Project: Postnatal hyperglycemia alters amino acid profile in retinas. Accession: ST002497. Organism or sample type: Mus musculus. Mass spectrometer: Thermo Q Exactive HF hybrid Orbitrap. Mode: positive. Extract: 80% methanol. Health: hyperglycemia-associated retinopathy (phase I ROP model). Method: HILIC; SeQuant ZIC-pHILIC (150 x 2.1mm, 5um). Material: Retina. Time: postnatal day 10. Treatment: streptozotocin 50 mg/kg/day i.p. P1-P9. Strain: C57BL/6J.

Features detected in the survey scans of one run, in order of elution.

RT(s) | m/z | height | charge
878 | 157.0798 | 7.1e4 | -
878 | 556.1375 | 6.9e4 | -
878 | 110.0273 | 5.1e4 | -
878 | 484.9753 | 4.3e4 | -
878 | 212.1512 | 4.2e4 | -
879 | 109.0762 | 2.9e5 | -
879 | 278.5720 | 1.0e5 | -
881 | 257.1524 | 1.2e5 | -
881 | 618.1987 | 4.0e4 | -
882 | 710.3656 | 1.3e5 | -
882 | 212.0385 | 4.3e4 | -
882 | 260.0007 | 4.2e4 | -
884 | 360.0120 | 6.2e4 | -
884 | 559.0254 | 4.0e4 | -
885 | 466.0133 | 1.4e5 | 1
885 | 152.0564 | 6.5e4 | -
885 | 618.0737 | 3.9e4 | -
886 | 338.0298 | 3.0e5 | -
886 | 136.0617 | 1.0e5 | -
887 | 355.0563 | 5.1e4 | -
887 | 212.1497 | 4.0e4 | -
887 | 372.9258 | 4.0e4 | -
889 | 248.0212 | 2.3e5 | -
889 | 367.9706 | 5.6e4 | -
889 | 295.0589 | 4.0e4 | -
890 | 363.0149 | 4.7e4 | -
891 | 133.0276 | 2.9e5 | -
891 | 252.9765 | 1.6e5 | -
891 | 145.9854 | 4.1e4 | -
892 | 104.0878 | 4.0e5 | -
892 | 104.0895 | 1.1e5 | -
894 | 137.9830 | 1.4e5 | -
895 | 262.8873 | 1.3e5 | -
895 | 257.9318 | 1.0e5 | -
896 | 142.9384 | 3.8e5 | -
896 | 264.0709 | 7.6e4 | -
898 | 183.9647 | 9.1e4 | -
899 | 104.0885 | 1.6e5 | -
902 | 104.0881 | 1.8e5 | -
902 | 341.0028 | 1.4e5 | 1
904 | 210.0606 | 4.3e5 | 1
904 | 238.0916 | 9.1e4 | -
904 | 334.9651 | 5.0e4 | -
906 | 236.9978 | 3.1e5 | 1
906 | 265.1112 | 2.0e5 | -
906 | 230.9898 | 9.9e4 | -
906 | 362.9847 | 9.4e4 | -
906 | 322.9922 | 7.4e4 | -
906 | 407.0428 | 4.4e4 | -
906 | 483.9916 | 4.3e4 | -
907 | 256.0422 | 3.7e4 | -
908 | 206.1516 | 1.4e5 | 2
908 | 406.1452 | 1.2e5 | 1
910 | 606.0845 | 1.1e5 | 1
910 | 104.1266 | 9.9e4 | -
910 | 258.9797 | 4.4e4 | -
911 | 188.1153 | 3.4e5 | 2
912 | 260.1965 | 3.4e5 | 1
912 | 375.2234 | 8.7e4 | 1
915 | 104.1270 | 5.8e4 | -
915 | 104.0886 | 5.8e4 | -
918 | 464.0811 | 4.7e5 | 1
918 | 165.0879 | 1.5e5 | -
919 | 486.0631 | 8.2e4 | 1
919 | 134.1176 | 4.0e4 | -
919 | 371.0134 | 3.9e4 | -
922 | 328.0746 | 4.8e4 | -
922 | 306.0927 | 3.7e4 | -
923 | 371.6040 | 3.0e5 | 2
925 | 742.2020 | 1.1e5 | 1
927 | 330.0725 | 4.1e4 | -
934 | 198.9432 | 4.3e4 | -
936 | 424.1017 | 1.3e5 | 1
936 | 446.0838 | 3.7e4 | -
937 | 90.0919 | 3.4e5 | -
937 | 387.1394 | 1.0e5 | 1
937 | 262.9065 | 6.3e4 | -
946 | 306.0750 | 1.9e5 | 1
946 | 328.0569 | 9.3e4 | 1
950 | 125.0711 | 4.6e4 | -
953 | 301.1518 | 9.2e4 | 1
957 | 545.9799 | 5.4e4 | -
957 | 175.1029 | 3.8e4 | -
958 | 523.9979 | 1.9e5 | -
958 | 84.0814 | 4.3e4 | -
959 | 130.0863 | 8.0e4 | -
959 | 177.0868 | 7.0e4 | -
959 | 272.0194 | 4.8e4 | -
961 | 250.0376 | 2.2e5 | 1
964 | 598.0682 | 1.6e5 | 1
964 | 603.0234 | 7.4e4 | 1
964 | 175.1852 | 4.4e4 | -
964 | 625.0056 | 4.2e4 | -
964 | 405.0090 | 3.6e4 | -
969 | 204.1473 | 8.1e4 | -
973 | 105.0427 | 7.0e4 | -
975 | 203.0986 | 6.2e4 | -
975 | 217.9499 | 4.3e4 | -
976 | 203.2031 | 5.9e4 | -
977 | 142.9480 | 3.9e5 | -
